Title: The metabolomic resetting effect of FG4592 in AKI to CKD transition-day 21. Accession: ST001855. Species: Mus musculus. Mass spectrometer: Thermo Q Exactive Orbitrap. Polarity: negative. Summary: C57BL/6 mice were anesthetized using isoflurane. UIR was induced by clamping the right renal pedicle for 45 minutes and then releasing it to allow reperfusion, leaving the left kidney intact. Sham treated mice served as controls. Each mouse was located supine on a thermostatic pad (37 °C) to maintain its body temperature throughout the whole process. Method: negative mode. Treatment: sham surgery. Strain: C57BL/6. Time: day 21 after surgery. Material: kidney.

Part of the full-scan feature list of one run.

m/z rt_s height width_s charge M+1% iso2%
455.029 753 6.3e4 29 - - -
564.332 753 6.3e4 76 - - -
200.949 753 5.7e4 23 - - -
115.943 753 5.3e4 61 - - -
536.210 753 4.0e4 23 - - -
299.099 753 3.6e4 10 - - -
422.223 753 3.6e4 27 - - -
192.038 753 3.4e4 22 - - -
97.930 753 3.3e4 16 - - -
249.150 755 1.7e5 10 - - -
359.224 755 1.3e5 10 - - -
205.087 755 6.9e4 35 - - -
501.058 755 5.9e4 33 - - -
407.248 756 1.2e5 88 - - -
166.050 758 3.6e5 7 - - -
517.083 758 1.7e5 29 1 32 -
542.254 758 1.3e5 9 - - -
418.264 758 9.6e4 12 - - -
438.291 758 4.8e4 21 - - -
586.328 758 4.3e4 14 - - -
533.006 758 4.2e4 16 - - -
210.077 758 4.1e4 32 - - -
281.249 758 4.0e4 17 - - -
138.959 758 3.9e4 35 - - -
183.934 758 3.8e4 8 - - -
132.011 758 2.9e4 12 - - -
189.041 760 5.5e4 75 - - -
577.051 760 5.5e4 39 - - -
178.843 760 4.5e4 27 - - -
482.048 760 4.4e4 52 - - -
185.093 760 4.4e4 17 - - -
293.213 760 4.0e4 10 - - -
145.998 760 3.7e4 8 - - -
180.029 760 3.1e4 7 - - -
283.192 760 2.8e4 11 - - -
297.048 762 3.6e5 6 - - -
209.118 762 1.0e5 9 - - -
123.019 762 5.0e4 23 - - -
191.107 762 4.8e4 20 - - -
498.077 762 4.7e4 22 - - -
576.054 762 4.4e4 34 - - -
697.483 762 3.5e4 20 - - -
156.029 762 3.3e4 9 - - -
525.095 762 3.2e4 12 - - -
295.104 762 3.2e4 12 - - -
512.337 763 7.8e4 15 - - -
118.931 763 4.5e4 34 - - -
112.039 763 4.5e4 35 - - -
109.028 763 3.7e4 15 - - -
387.116 764 5.7e4 58 - - -
165.030 764 5.4e4 41 - - -
169.015 764 4.8e4 14 - - -
598.292 764 4.2e4 12 - - -
213.113 764 3.8e4 14 - - -
530.303 765 3.8e5 15 1 23 25
311.224 765 3.3e5 13 - - -
138.055 765 9.5e4 33 - - -
139.003 765 6.1e4 182 - - -
409.236 765 5.6e4 12 - - -
134.035 765 4.5e4 15 - - -
596.294 767 3.8e5 11 - - -
608.320 767 2.5e5 14 1 33 -
557.322 767 1.8e5 16 1 23 -
612.262 767 1.5e5 16 1 43 -
351.103 767 5.2e4 11 - - -
598.374 767 4.8e4 11 - - -
168.066 767 4.4e4 41 - - -
375.176 769 4.2e5 5 - - -
550.354 769 1.1e5 17 - - -
135.084 769 6.1e4 13 - - -
241.217 769 5.8e4 11 - - -
291.197 769 4.5e4 15 - - -
277.181 770 1.7e5 8 - - -
540.298 770 1.4e5 14 - - -
313.239 770 1.4e5 12 - - -
101.932 770 5.0e4 32 - - -
307.192 770 4.4e4 12 - - -
331.268 770 4.1e4 17 - - -
676.312 772 2.5e5 6 - - -
700.313 772 2.1e5 6 - - -
432.280 772 2.0e5 12 - - -
505.259 772 1.3e5 12 - - -
159.938 772 9.1e4 42 - - -
312.227 772 8.7e4 8 - - -
540.277 772 7.4e4 21 - - -
128.958 772 5.8e4 11 - - -
167.034 772 5.4e4 40 - - -
110.035 772 4.4e4 30 - - -
122.032 772 4.1e4 16 - - -
275.169 773 2.9e5 8 - - -
189.030 773 4.6e4 12 - - -
477.247 775 5.7e5 6 - - -
118.015 775 5.5e4 48 - - -
396.062 775 4.2e4 16 - - -
295.228 775 4.0e4 14 - - -
329.092 776 9.9e4 11 - - -
169.061 776 4.5e4 33 - - -
506.326 776 4.1e4 17 - - -
121.028 778 4.3e5 161 - - -
191.107 778 2.0e5 8 - - -
349.203 778 1.2e5 9 - - -
496.270 779 5.2e5 6 - - -
223.134 779 1.8e5 6 - - -
255.197 779 1.2e5 9 - - -
238.913 781 6.0e4 26 - - -
455.029 781 5.8e4 17 - - -
616.363 781 5.7e4 16 - - -
424.078 781 5.3e4 11 - - -
492.335 781 5.1e4 9 - - -
169.833 781 4.5e4 9 - - -
586.328 781 4.3e4 14 - - -
269.089 781 3.4e4 14 - - -
303.198 783 6.5e4 11 - - -
161.935 783 4.9e4 43 - - -
94.509 783 4.2e4 9 - - -
518.085 783 3.5e4 9 - - -
458.238 784 3.3e5 5 - - -
544.104 784 4.0e4 12 - - -
740.525 784 3.8e4 16 - - -
424.331 786 2.3e5 47 1 19 -
570.286 786 2.1e5 19 - - -
247.134 786 5.4e4 20 - - -
655.200 787 3.9e5 5 1 28 -
532.278 787 2.2e5 9 - - -
324.201 787 1.6e5 8 - - -
608.202 787 1.2e5 9 - - -
124.998 787 5.5e4 22 - - -
134.035 787 4.6e4 12 - - -
181.068 787 3.7e4 25 - - -
623.312 789 1.7e5 6 - - -
769.380 789 1.1e5 6 - - -
584.359 789 8.3e4 8 - - -
739.416 789 8.0e4 44 - - -
157.900 789 5.1e4 36 - - -
128.958 789 4.4e4 17 - - -
546.285 790 3.9e5 12 - - -
452.280 790 1.5e5 94 - - -
438.300 790 1.1e5 17 - - -
622.337 790 1.0e5 6 - - -
667.467 790 1.0e5 9 - - -
371.203 790 9.9e4 14 - - -
118.050 792 5.5e5 198 - - -
92.672 792 1.5e5 15 - - -
291.197 792 1.1e5 14 - - -
437.276 792 8.5e4 12 - - -
150.000 792 7.5e4 68 - - -
336.228 792 6.3e4 14 - - -
109.039 792 5.5e4 11 - - -
305.249 792 4.9e4 56 - - -
607.200 793 3.6e5 11 - - -
160.935 793 3.3e5 44 - - -
464.316 793 2.6e5 36 1 29 -
369.206 793 2.1e5 14 - - -
359.224 793 1.9e5 23 - - -
286.185 793 1.8e5 11 - - -
457.237 793 1.5e5 8 - - -
504.311 793 7.6e4 12 - - -
694.360 793 7.4e4 6 - - -
83.024 793 6.5e4 19 - - -
147.019 793 5.1e4 55 - - -
212.999 793 4.6e4 11 - - -
165.030 793 4.2e4 16 - - -
459.204 795 4.5e5 6 - - -
300.255 795 1.6e5 8 - - -
95.024 795 1.0e5 175 - - -
247.134 795 8.1e4 9 - - -
149.987 795 7.1e4 51 - - -
675.489 795 6.0e4 14 - - -
199.036 795 4.3e4 28 - - -
434.238 796 3.5e5 5 - - -
165.066 796 6.7e4 68 - - -
315.255 796 6.5e4 11 - - -
422.081 798 4.3e5 11 1 23 -
125.928 800 5.3e5 110 - - -
395.061 800 3.7e5 9 - - -
210.077 800 2.6e5 6 - - -
432.223 800 2.0e5 9 - - -
397.058 800 1.5e5 9 - - -
325.203 800 7.8e4 19 - - -
745.553 800 7.7e4 15 - - -
505.180 800 6.4e4 8 - - -
110.035 800 5.9e4 20 - - -
791.543 800 5.8e4 16 - - -
167.045 800 5.3e4 8 - - -
699.339 801 1.7e5 5 - - -
255.197 801 5.5e4 8 - - -
100.932 803 5.5e5 49 - - -
506.326 803 1.3e5 19 - - -
543.106 803 1.0e5 31 - - -
253.093 803 1.0e5 8 - - -
455.029 803 9.4e4 22 - - -
198.032 804 3.9e5 160 - - -
126.018 804 3.8e5 135 - - -
313.239 804 3.1e5 8 - - -
114.933 804 2.8e5 72 - - -
466.124 804 2.3e5 55 - - -
171.138 804 1.6e5 6 - - -
642.364 804 1.2e5 26 - - -
164.009 804 1.2e5 58 - - -
585.082 804 8.0e4 51 - - -
